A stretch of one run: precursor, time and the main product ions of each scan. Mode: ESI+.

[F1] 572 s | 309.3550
98.8683:9 107.0825:9 139.1154:11 153.0011:10 195.9989:8 197.0840:11
219.1972:10 222.2212:11 240.9052:9 243.9102:10 251.2013:8 253.1445:8
258.1520:10 267.1811:8 270.2863:9 275.2781:20 286.8494:8 287.1797:8
290.8906:8 304.0160:10 306.1499:8 307.1764:8 307.2282:16 307.2619:100

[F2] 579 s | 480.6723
178.9483:74 214.1330:55 220.9325:72 240.2938:53 242.2873:53 257.3179:59
263.1048:53 293.3080:59 297.2194:62 327.1967:62 331.2257:55 348.9807:64
371.2827:51 381.3374:54 384.2688:61 400.8134:59 410.7494:72 414.8851:81
417.2147:58 426.4586:53 431.2880:57 436.2858:55 437.3171:58 442.2450:53
449.3575:74 463.3546:100 465.1936:55 475.1989:54 477.3266:55 478.3173:51
478.5233:57 480.6725:51

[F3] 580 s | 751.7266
121.1030:17 158.9646:15 220.2144:15 238.9139:17 257.0785:16 273.9423:18
275.1192:18 294.9597:17 314.2762:20 338.1674:15 358.1243:21 401.9495:15
430.9037:18 452.2091:15 468.2154:15 488.4378:18 494.2895:15 495.2928:35
496.2935:38 497.3065:47 497.3954:15 498.3055:21 507.2643:20 522.3108:16
563.4626:15 653.2938:17 709.3772:85 710.3851:63 711.2814:16 711.3768:100
712.3747:27 713.3865:16 737.6188:16 747.4759:49 748.5176:21 749.5075:20

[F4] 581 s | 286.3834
111.1162:86 157.1012:71 178.9803:73 188.2245:84 203.1720:90 214.8266:96
220.2173:100 220.9325:84 240.2259:76 244.9955:80 253.2518:90 268.2974:76
284.1190:73 284.2945:84

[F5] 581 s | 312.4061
159.0801:63 179.1454:53 187.0906:100 236.2457:56 242.2780:54 251.0743:47
310.3140:40

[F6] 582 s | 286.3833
109.1015:39 135.0432:23 173.1327:29 184.8846:27 189.0937:40 197.2209:30
284.2953:100 284.3333:27

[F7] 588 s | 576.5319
158.9646:62 184.8816:33 210.1163:42 226.9558:35 235.1295:64 253.2927:42
259.1306:38 263.1240:53 290.2455:42 302.2312:34 305.1335:37 318.2426:33
323.1563:42 411.2855:34 412.2101:35 431.7712:36 437.8772:46 440.1549:39
441.9267:35 442.8733:64 444.8732:36 455.3919:36 488.2911:37 510.3608:33
515.8685:34 538.6753:40 558.8336:34 572.3957:33 573.3932:100 573.8915:63
573.9244:38 574.3348:38 574.4016:34 574.6240:35 574.8643:39 574.9092:38

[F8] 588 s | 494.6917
158.9615:27 176.8357:38 191.1153:31 192.0186:32 201.0841:38 220.9308:31
226.9498:100 234.1370:34 241.1271:44 242.2530:49 242.2778:72 243.2854:35
245.0950:40 245.9867:41 253.1724:31 270.3120:39 288.9273:51 294.0034:36
353.2419:35 357.1344:40 362.9275:26 397.7952:31 405.3230:38 418.1293:46
432.2509:44 453.7714:35 454.7892:34 455.3028:42 479.3523:27 492.5474:40

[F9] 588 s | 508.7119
158.9646:68 181.0484:100 181.1964:68 206.9070:54 226.9471:60 242.9721:53
259.2138:76 286.8453:53 299.2292:56 299.9835:71 301.0217:54 307.8924:85
321.3418:54 340.8582:93 347.2542:56 365.3102:51 371.1942:71 374.8813:68
395.2752:63 395.7857:53 413.2531:51 441.1699:56 442.5208:60 443.7733:66
460.1515:54 467.1522:63 475.3243:94 488.3571:62 504.9675:84 505.3442:53
505.3924:87 505.5311:60 505.5624:60 506.5337:63 506.5650:63 507.1563:75

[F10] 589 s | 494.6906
189.0742:11 220.9322:13 226.9489:100 229.1462:12 256.1666:12 274.1527:12
279.2464:13 283.1717:13 288.9223:29 288.9586:12 294.9377:13 297.1812:14
343.2168:11 362.9279:31 370.2056:12 381.8032:12 388.2845:13 407.3403:14
409.1776:14 415.8293:15 427.2596:16 430.9211:13 453.7773:27 459.2510:12
460.7831:15 465.7896:14 471.7908:15 477.2999:12 478.1305:11 479.3553:11
487.0957:16 489.8098:13 492.5435:84

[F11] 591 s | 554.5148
115.1134:38 166.0921:33 187.1394:36 232.1227:34 251.0777:39 285.1460:45
362.9309:37 422.8745:36 428.2475:39 452.2209:41 479.1581:46 481.2291:34
485.8056:38 516.5601:56 532.3716:36 536.3502:33 537.5352:33 543.3722:41
543.8734:37 544.3797:44 551.3557:53 551.4357:36 551.5105:56 551.6300:100
551.8966:45 552.0865:40 552.3192:34 552.3849:40 552.4875:36 552.8647:48

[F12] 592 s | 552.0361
123.1081:40 144.0728:61 159.9646:49 179.1212:39 266.2802:52 271.2777:39
272.1961:43 283.3177:40 403.3705:46 409.3267:52 414.2891:51 417.2956:39
460.5057:40 465.3304:45 488.9112:42 507.2773:46 512.8990:42 532.5002:100
543.8784:49 549.3632:44 549.4424:45 550.3616:63

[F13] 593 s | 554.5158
158.0978:32 158.9646:72 215.9859:38 216.9168:40 226.9460:36 255.2855:36
337.2276:32 353.9231:30 380.7740:34 386.2292:30 420.8722:33 451.8367:32
453.3351:32 467.1524:35 505.9833:30 508.8788:36 515.4938:32 519.3318:39
528.0012:38 538.4816:31 543.3655:38 550.6295:29 551.3439:100 551.6315:61
551.8076:21 551.8932:35 552.3212:34 552.6283:38

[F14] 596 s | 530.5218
158.9595:86 163.0698:57 172.1364:49 184.1086:61 226.9511:100 227.9551:53
233.1698:47 237.2006:50 251.0588:50 276.1529:62 288.9215:81 296.8693:53
306.8946:54 327.2467:49 335.8403:47 365.2988:61 379.2727:53 395.2277:53
407.3364:49 427.3174:53 429.3352:59 454.1317:54 463.3067:66 484.3463:49
490.5272:51 498.3317:47 502.0252:70 512.3990:54 519.3768:73 521.3558:53
526.3151:78 527.3845:68 528.3347:49 528.3889:72 528.5405:47

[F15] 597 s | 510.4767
115.0772:13 166.1024:13 188.1043:13 242.9225:10 256.2591:10 292.2014:9
306.8983:11 308.8967:12 309.0177:12 312.0929:9 329.2368:11 362.9221:11
374.9529:15 384.2296:13 387.2778:9 389.1714:10 403.2947:9 410.4669:10
411.2816:11 427.8154:13 439.3289:10 442.7972:12 447.8106:13 451.7900:9
464.8243:10 466.1723:10 469.8224:11 474.7997:12 492.5390:11 499.3604:12
500.3505:11 507.1206:10 507.3236:9 507.4030:9 508.5790:100 508.8337:9

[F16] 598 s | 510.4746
133.0898:7 204.9969:10 217.1045:7 222.8056:7 223.0986:7 226.9524:17
227.9494:7 231.1993:9 233.1366:7 235.0454:7 235.1369:7 254.2883:7
305.1929:9 360.1720:7 377.2260:7 388.6812:7 409.3393:9 413.3102:9
440.1471:7 444.8600:7 458.3696:7 469.3419:7 490.9686:8 499.3540:9
499.8297:7 499.8562:7 507.2645:7 507.3387:10 507.8672:7 508.3642:20
508.5794:100 508.8516:8

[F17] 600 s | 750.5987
144.1017:7 158.9824:10 184.0928:8 191.1376:7 249.2308:7 275.2053:10
305.1722:8 329.2372:8 362.9329:14 371.2868:8 387.2118:8 401.1762:10
404.2428:8 421.3095:7 463.2733:8 495.3012:11 497.3026:14 497.3514:7
498.8969:8 499.8439:7 502.4363:7 545.8766:9 581.4964:7 597.3651:7
622.5834:9 653.3306:8 686.1684:8 693.3389:25 701.3563:7 709.3781:100
710.3821:45 711.3838:55 712.3809:32 713.3839:12 717.8934:8 747.8480:15

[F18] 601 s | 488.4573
97.0995:49 125.1322:52 145.9083:47 158.9623:46 164.0549:42 216.9265:91
226.9462:100 248.1358:45 257.2224:52 274.1830:41 288.9187:56 291.1858:52
294.9360:58 309.8582:46 314.2448:56 379.3199:47 388.2775:40 390.1893:52
410.4594:43 412.2755:44 418.0731:42 442.8230:40 449.1555:46 466.2460:53
469.3058:53 477.3397:90 477.8485:63 478.3492:44 485.2874:42 485.8022:65
485.8680:44 486.5034:63

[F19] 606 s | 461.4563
201.1749:70 227.9527:100 282.0239:59 320.2236:60 336.1805:50 336.9616:60
345.1966:50 351.2823:53 384.2578:57 395.8699:60 399.8506:53 424.3090:59
459.3240:56 459.3683:57 459.4743:53

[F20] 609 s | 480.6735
130.0610:47 156.8846:45 175.1100:53 226.9444:46 229.0475:55 242.2815:53
243.2891:47 256.3023:100 257.2704:47 258.2767:57 268.2962:48 280.9023:53
286.3105:60 307.1430:42 325.0305:42 345.2002:42 345.9622:45 358.9161:49
377.2498:58 388.4700:83 418.1141:46 421.3549:57 425.2398:47 443.2385:45
444.3279:53 445.0160:55 448.3297:45 449.2739:49 462.3405:43 464.5380:48
465.5163:54 476.3629:45 478.5277:94 478.5672:45 478.7326:71

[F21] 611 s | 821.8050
102.9779:93 129.0667:48 158.9624:51 184.0767:56 208.9417:48 218.0968:51
218.9204:58 226.9526:79 242.9168:59 252.9673:53 272.9720:51 294.9478:58
313.0926:56 315.0320:51 345.2076:58 362.9214:60 385.1826:49 386.9693:67
410.3347:55 413.8569:53 415.7657:55 494.5634:100 497.1521:60 499.8977:55
522.6163:58 559.5131:51 594.7083:52 607.4697:52 612.3739:56 621.9485:51
687.6970:49 702.8649:53 708.2692:55 769.7266:52

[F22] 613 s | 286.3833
67.0170:10 107.9656:9 115.0710:9 127.9884:11 135.0525:12 173.0961:10
191.1762:12 216.9229:13 219.1028:13 220.1378:9 220.8676:12 220.9480:9
240.1182:10 241.1584:10 243.8790:10 250.3126:9 252.2429:9 261.8886:10
267.1484:10 268.3035:10 271.8848:14 274.1665:10 284.2928:100 284.3340:11

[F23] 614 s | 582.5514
123.0244:78 173.1511:84 174.1580:71 177.1219:78 199.0076:66 223.0940:69
243.1121:60 264.9253:69 271.3175:67 282.3197:93 312.9129:62 313.2122:62
324.6968:81 387.2559:86 398.8920:66 426.9029:76 430.9158:81 447.1042:64
447.9042:62 482.5492:83 517.4208:62 517.9006:79 541.3766:60 549.3876:62
549.5135:66 565.3872:76 571.9256:91 574.6936:100 579.3739:72 580.3764:59
580.4558:62 580.9305:67

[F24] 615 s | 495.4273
158.9623:14 173.0829:9 226.9502:100 288.9215:19 294.9423:14 362.9257:23
414.2609:11 492.5430:20 493.5482:20

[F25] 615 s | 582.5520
116.1063:37 158.9647:47 174.1552:34 175.9533:86 226.9495:100 242.9630:32
255.9473:38 262.8887:35 265.9625:48 298.1533:35 301.1464:35 305.0677:41
314.9716:38 368.2181:48 382.9206:32 413.2576:34 414.2775:36 415.8098:32
431.1187:32 431.3335:37 446.8889:33 452.4335:49 469.5081:44 472.8943:32
495.3076:36 497.7906:36 515.4986:38 516.7598:36 521.3201:54 522.2382:34
537.5774:32 579.3631:46 579.4007:41 579.6551:48 580.4122:40 580.5034:34

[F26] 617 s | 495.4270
125.0965:27 158.9700:52 161.0387:24 203.1324:35 226.9530:97 227.9645:34
233.7873:36 264.8118:24 270.3138:24 273.9589:24 282.3110:24 285.2540:25
289.6835:31 290.7919:26 294.3143:28 294.9312:49 312.3218:26 318.7935:24
330.2452:27 355.2723:26 372.1000:25 413.2698:27 414.2627:41 426.9809:23
430.2393:23 438.7999:28 451.1733:24 453.5008:26 459.3159:24 473.0329:37
478.4317:26 478.5362:23 491.4980:23 492.5481:100 493.2272:21 493.5564:47

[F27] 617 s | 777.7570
111.0450:34 158.9699:53 184.0767:36 226.9538:88 227.9585:37 233.1762:40
239.2361:59 244.0840:34 254.0505:55 261.9411:34 297.1613:34 302.1763:37
313.2649:46 336.9357:42 352.2521:41 387.2000:38 413.2705:37 430.9040:37
439.3586:37 442.8749:41 460.4135:62 484.3734:37 488.8600:37 497.3146:86
500.3466:41 504.8610:36 515.4490:38 521.3071:100 522.5934:57 557.8555:37
566.8831:45 578.8434:42 615.4990:49 706.4874:35 775.3613:40 775.5740:46

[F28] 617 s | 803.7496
158.9615:16 171.9435:8 189.0144:10 198.9514:8 226.9494:30 278.2072:7
294.9394:7 296.9966:7 297.2299:7 301.1420:12 302.1487:8 362.9252:18
371.1832:8 378.8898:8 410.3142:11 413.2640:100 413.3397:7 414.2671:38
430.9185:12 466.5295:7 467.5443:9 486.4226:8 488.4238:8 498.8988:7
567.8973:8 591.2579:7 601.6375:8 609.2704:8 614.1275:7 615.3115:8
618.3952:7 634.8684:7 670.2964:9 734.5260:7 757.5085:7 801.5552:7

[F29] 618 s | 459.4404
158.9774:32 169.0830:42 174.9940:37 184.8847:33 226.9523:100 263.1244:48
275.1129:32 309.3296:53 336.2057:35 369.2117:37 374.8225:40 397.3000:47
456.1064:40 457.3105:60 457.3651:41

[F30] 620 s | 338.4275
69.0521:19 95.0828:24 97.1015:22 109.1005:50 110.1076:25 111.0764:20
111.1184:25 114.0934:25 115.0931:23 123.1149:21 125.0921:22 144.1399:22
149.1355:21 158.0830:19 163.1464:21 170.1480:27 185.8925:35 191.1817:21
198.1815:39 205.2050:25 212.2013:26 219.0733:21 220.9208:21 226.2164:21
263.1341:23 268.2567:20 270.8032:24 279.1440:24 282.2743:21 296.2953:25
296.3318:22 303.3015:45 304.3038:20 321.3156:100 322.3132:24 336.3443:22

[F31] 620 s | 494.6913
116.1085:27 154.1698:20 155.0976:20 158.9596:16 179.1455:18 184.8912:20
193.0681:20 205.1224:17 225.1493:16 226.9534:85 233.1003:23 256.2914:18
270.3166:23 273.7943:19 277.9153:16 288.1245:24 300.2322:18 312.3241:23
313.0009:24 362.9268:18 387.1256:18 394.0584:21 411.0240:21 414.3425:16
427.5239:21 429.3030:21 430.3137:17 451.3256:18 453.7790:20 474.3149:17
480.5406:23 492.2350:25 492.5485:100

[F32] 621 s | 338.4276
85.8650:13 95.0848:14 100.0788:13 109.1016:14 111.1161:13 123.1195:12
127.1121:15 128.1072:13 138.1355:15 149.1347:13 153.1734:15 155.1201:14
156.1365:15 163.1465:13 167.1379:13 177.1625:19 181.1718:24 182.8262:17
184.1658:13 198.1910:14 207.2153:18 219.2120:14 226.2162:29 226.9534:13
240.2302:24 254.2423:13 254.2772:20 268.2609:23 268.9761:13 295.1686:13
303.3041:100 304.3051:25 321.3133:57 322.3185:20 323.3158:25 336.2474:13

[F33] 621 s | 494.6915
90.9761:11 113.1285:11 120.9806:11 143.1027:12 144.9318:10 157.0990:12
158.9700:10 163.1490:11 209.1201:11 226.9511:100 227.9437:11 249.1462:13
251.8261:15 262.0445:11 271.3165:11 272.3248:12 275.1985:17 284.3040:12
288.9204:27 291.1927:11 292.9644:12 299.2025:10 317.0093:12 362.9256:43
381.8005:11 395.2902:10 402.6565:11 412.0092:10 424.8870:11 430.9210:27
456.7061:11 473.6611:12 491.0045:10 491.4110:11 492.3767:10 492.5532:62

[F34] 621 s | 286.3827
48.0132:3 98.0982:3 98.9633:3 119.9694:2 210.8847:2 213.1707:3
217.8971:2 220.9328:2 225.2421:2 243.1464:2 243.8854:2 255.1143:2
258.9038:2 262.9084:2 280.0458:2 284.2933:100

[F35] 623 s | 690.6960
158.9627:70 193.0464:88 215.0635:67 217.0909:60 226.9494:56 237.0974:70
271.3279:74 343.1409:82 346.8953:54 350.3473:77 352.8395:65 363.9362:68
388.8784:82 420.8872:100 429.9267:63 438.5009:74 446.8906:63 488.3282:68
488.7856:68 488.8841:67 552.8593:88 575.8354:61 600.7462:70 620.8236:70
654.4440:63 659.4010:63 676.8564:89 686.4462:79 687.4319:67 688.4170:60

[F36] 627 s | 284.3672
46.9547:91 88.9022:83 99.9673:78 162.9735:85 200.8135:100 202.8658:62
217.1132:85 220.8733:79 233.2247:60 247.2368:64 266.2844:64

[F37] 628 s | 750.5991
226.9551:4 654.3205:2 693.3441:7 694.3477:3 695.3486:3 709.3792:100
709.4758:2 710.3815:37 711.3788:52 712.3815:25 713.3796:3

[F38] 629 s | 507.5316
151.1018:40 183.2136:43 209.1169:49 221.1837:79 226.9501:87 236.1326:46
237.1825:60 253.1441:54 254.2756:45 260.8826:48 276.1466:55 280.1973:100
285.3295:47 293.2032:45 297.2160:47 306.8942:96 310.2328:50 332.8972:60
364.2910:68 371.1600:70 372.9601:62 374.8736:46 393.2883:67 405.2994:48
430.9162:45 433.3151:49 434.3305:44 436.9801:41 437.1757:43 438.2830:49
445.2041:47 446.3216:46 474.3058:46 492.5526:68 503.5114:47 504.4048:54

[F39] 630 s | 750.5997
693.3490:3 695.3516:2 709.3798:100 710.3826:47 711.3795:51 712.3802:20
713.3804:4

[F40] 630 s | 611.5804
158.9621:38 160.9653:38 221.0773:36 225.2356:49 226.9514:100 227.9492:38
235.1215:39 244.8553:36 269.1257:40 280.2984:42 310.9014:54 320.8748:49
345.2031:51 362.9639:40 371.1751:38 379.9086:42 388.8417:34 404.9045:32
410.1606:46 430.9279:49 471.8028:29 472.8117:36 474.9297:36 494.5591:52
504.0604:48 546.3874:50 553.2645:51 593.1215:39 601.4417:47 602.1055:38
604.4073:38 608.3810:40 608.4252:46 608.9455:48 609.4022:39

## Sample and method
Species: Cyanobacteria
Instrument: maXis
Preparation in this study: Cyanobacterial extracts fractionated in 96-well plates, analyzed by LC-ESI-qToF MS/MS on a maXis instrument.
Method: LC-ESI-qToF MS/MS, maXis
Title: Cyanobacteria
